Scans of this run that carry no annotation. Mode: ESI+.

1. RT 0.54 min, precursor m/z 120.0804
strong (>30%): 120.0791
medium (5-30%): 97.0011 105.0434
weak (<5%): 79.0142 93.0681 94.0657

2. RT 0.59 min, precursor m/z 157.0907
strong (>30%): 83.0479 84.0452 87.0083 97.0282 97.0715 99.0437 106.9921 112.0798 125.0147 139.0765 142.9791 146.0491 146.9651 153.8976
medium (5-30%): 85.0614 111.0785

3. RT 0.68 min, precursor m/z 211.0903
strong (>30%): 149.0589 211.0928
medium (5-30%): 85.0297 92.0245 105.0327 122.0566 123.0343 131.0835 133.0533 135.0956 146.0576 146.9998 149.0162 150.0560 168.1695 169.0325 179.0804 181.0135 182.0832 185.0645 193.1186 205.0411

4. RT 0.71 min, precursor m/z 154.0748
strong (>30%): 154.0758
medium (5-30%): 85.0290 87.0290 95.0500 97.9908 99.0569 107.0865 112.0798 112.9918 113.0249 114.0423 116.0075 116.0366 119.0961 125.0350 125.0564 133.0521 134.0574 134.9414 136.0628 144.0031 145.0409

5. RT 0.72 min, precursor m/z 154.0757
strong (>30%): 154.0763
medium (5-30%): 95.0358 105.0416 111.0434 111.0821 114.0429 117.0088 132.0071 138.0470
weak (<5%): 90.9482 93.0308 111.9690 116.0811 116.9294 119.0344 131.0338 133.9505 134.0652 137.0168 137.0976 145.0703 151.0550

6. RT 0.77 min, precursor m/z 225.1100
strong (>30%): 225.1124
medium (5-30%): 139.0341 145.0750 148.9945 153.0550 154.0559 154.0743 155.9781 165.0999 170.0688 172.0641 174.9910 175.0847 181.0514 184.9533 191.0670 200.9786 204.0235 205.0207 206.0869 207.0204 209.0689

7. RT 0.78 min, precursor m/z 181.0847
strong (>30%): 181.0851
medium (5-30%): 85.0294 88.0232 97.9665 135.0844 137.0395 138.9279 141.0811 147.0793 151.0728 157.9740 158.0211 159.0518 159.9354 159.9691 170.9281
weak (<5%): 137.0084 140.9619 153.0526 177.9723

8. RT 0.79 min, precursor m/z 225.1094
strong (>30%): 225.1100
medium (5-30%): 105.0284 207.0628
weak (<5%): 84.0816 113.9653 121.0570 122.0606 128.9633 139.1264 141.9500 149.0601 151.9821 154.0557 161.0355 180.0707 200.9915 206.1190 207.0233 208.0536 219.0125 221.0339 222.9911

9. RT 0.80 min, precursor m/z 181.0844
strong (>30%): 181.0828
medium (5-30%): 95.9732 99.0459 105.0366 106.9409 119.0386 128.9746 131.9796 133.0496 156.9958 157.0149 161.0670 162.0658 163.1091 166.0714 169.0466
weak (<5%): 141.0908 178.9917

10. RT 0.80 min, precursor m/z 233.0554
strong (>30%): 109.0671 111.0489 116.0021 118.9411 124.9908 130.9797 153.0191 154.0663 155.0688 163.0725 176.9342 179.0540 192.9989 197.0089 199.0677 204.0292 207.0540 215.0222 215.0536 216.0282 217.0984

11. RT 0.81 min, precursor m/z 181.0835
strong (>30%): 181.0805
medium (5-30%): 97.9812 109.0666 111.0785 118.9406 123.0419 134.0593 136.9513 146.0367 147.0662 156.9698 157.9755 159.0670 159.9672 163.0240 163.0496 165.0610 168.0678 173.0554 177.9782
weak (<5%): 110.0723

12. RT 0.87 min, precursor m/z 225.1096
strong (>30%): 225.1084
medium (5-30%): 95.0526 131.9802 133.0826 134.0564 136.9728 141.9860 146.9814 150.9936 154.9097 161.9757 165.0470 167.1033 183.1410 190.0920 196.0035 197.0502 197.0757 200.0434 202.0400 206.0790 207.1039

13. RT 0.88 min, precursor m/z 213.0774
strong (>30%): 125.0594 151.0394 165.0552 195.0647 213.0752
medium (5-30%): 74.9740 108.0504 114.0112 141.0016 150.0312 150.0624 152.1164 153.0315 153.0536 158.2030 167.0682 169.1404 177.0135 177.0533 179.0488 195.1037 195.1242

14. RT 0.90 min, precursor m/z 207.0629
strong (>30%): 207.0633
medium (5-30%): 105.0315 121.0433 126.0632 129.0235 132.9756 135.0456 148.0227 149.0244 150.0683 153.0489 164.9623 166.0958 171.0956 174.0546 178.0532 181.0984 185.0622 188.0467 189.0689 195.0607 197.1901

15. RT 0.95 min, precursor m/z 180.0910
strong (>30%): 171.0859 180.0913
medium (5-30%): 143.1051 144.0597 151.0685 171.0513
weak (<5%): 85.0647 97.1048 107.0852 109.0409 126.1006 135.0578 141.0181 145.0522 153.0700 162.0795 173.0203

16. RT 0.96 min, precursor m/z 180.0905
strong (>30%): 171.0857 180.0905
medium (5-30%): 125.0970 144.0624
weak (<5%): 128.0558 151.0704 162.0837 173.0477

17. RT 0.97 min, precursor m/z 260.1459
strong (>30%): 171.0864 180.0912
medium (5-30%): 125.0946 143.1068 162.0791 217.0742
weak (<5%): 235.0863

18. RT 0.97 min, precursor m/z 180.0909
strong (>30%): 171.0859 180.0895
medium (5-30%): 118.0477 143.1056 144.0624 162.0840
weak (<5%): 125.0956 127.0556 141.0265 151.0715 163.0294

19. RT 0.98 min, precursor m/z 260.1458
strong (>30%): 171.0859 180.0907
medium (5-30%): 143.1084 199.0634 217.0747
weak (<5%): 125.0964 144.1112

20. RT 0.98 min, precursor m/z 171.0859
strong (>30%): 171.0864
medium (5-30%): 78.0447 107.0479 108.0874 121.0434 121.1235 126.0835 126.1021 127.0505 134.0150 135.0487 136.0842 139.0379 143.0352 144.0626 153.0557 155.0391 156.0604 164.0306
weak (<5%): 81.0684 83.0827 100.9548

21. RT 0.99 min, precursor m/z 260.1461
strong (>30%): 171.0854 180.0913
medium (5-30%): 143.1056 162.0823 217.0724
weak (<5%): 125.0956

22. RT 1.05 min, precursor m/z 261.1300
strong (>30%): 261.1310
medium (5-30%): 125.0962 143.1078 171.0861 180.0888
weak (<5%): 125.0559 144.0619 144.1069 160.0396 162.0728 167.1465 170.0832 171.0636 173.0498 182.0897 183.0984 200.0838 216.0666 217.0778 235.0908 237.0877 251.0837

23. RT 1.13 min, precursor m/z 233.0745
strong (>30%): 233.0779
medium (5-30%): 115.0320 131.0504 145.0143 162.0529 162.9899 179.0109 180.0906 197.0138 205.0255 209.0641 214.9935 215.0243 223.0480
weak (<5%): 131.0005 149.0080 231.0840

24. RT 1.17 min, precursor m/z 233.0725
strong (>30%): 105.0694 115.0755 143.1068 150.0553 151.0781 163.0747 169.0740 179.0018 187.0732 189.0536 191.0260 207.0297 209.0628 213.9232 213.9647 217.0735 218.0679 229.0415

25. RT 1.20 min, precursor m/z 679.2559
strong (>30%): 337.1073 365.1348
medium (5-30%): 338.1071 366.1361 367.1426

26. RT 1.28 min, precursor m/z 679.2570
strong (>30%): 337.1044 365.1367
medium (5-30%): 338.1112 366.1378 367.1483
weak (<5%): 134.0663 203.0127 501.0243 510.7245 519.0610 589.5016

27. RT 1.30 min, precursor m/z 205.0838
strong (>30%): 205.0858
medium (5-30%): 96.0942 99.0522 105.0347 130.0652 132.0387 147.0367 151.0666 158.1521 175.0613 179.0017 186.0827 189.1288 194.9590 199.0045

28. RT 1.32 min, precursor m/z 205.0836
strong (>30%): 205.0816
medium (5-30%): 105.0334 106.0368 147.0398 158.0151 160.0251 194.0710
weak (<5%): 109.0630 111.9673 127.0054 147.0141 149.0075 153.0489 158.1531 159.0978 169.0686 172.0632 179.0004 182.9834 183.0782 193.0827 203.0548

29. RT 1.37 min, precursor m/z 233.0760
strong (>30%): 233.0795
medium (5-30%): 93.0728 105.0375 153.0303 175.0410 181.0646 182.0717 197.0156 203.0019 204.9828 209.0627 229.1041
weak (<5%): 83.0850 111.0431 139.0987 149.0630 155.0035 195.0325 207.1230 214.0257 215.0216 229.0643

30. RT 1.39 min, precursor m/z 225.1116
strong (>30%): 225.1088
medium (5-30%): 105.0314 117.9795 129.9940 135.0303 138.9660 151.0779 159.9681 165.0934 167.0658 172.9476 182.9371 188.1263 194.0455 205.0813 207.1081 207.1347 208.1008 209.1515 212.0374 219.0507 221.0232

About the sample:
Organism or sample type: Homo sapiens
MS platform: maXis
Preparation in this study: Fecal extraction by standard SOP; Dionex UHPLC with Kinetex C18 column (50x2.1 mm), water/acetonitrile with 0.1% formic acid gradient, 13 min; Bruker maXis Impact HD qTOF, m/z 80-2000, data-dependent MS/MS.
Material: feces
Dataset: Danone fermentation study
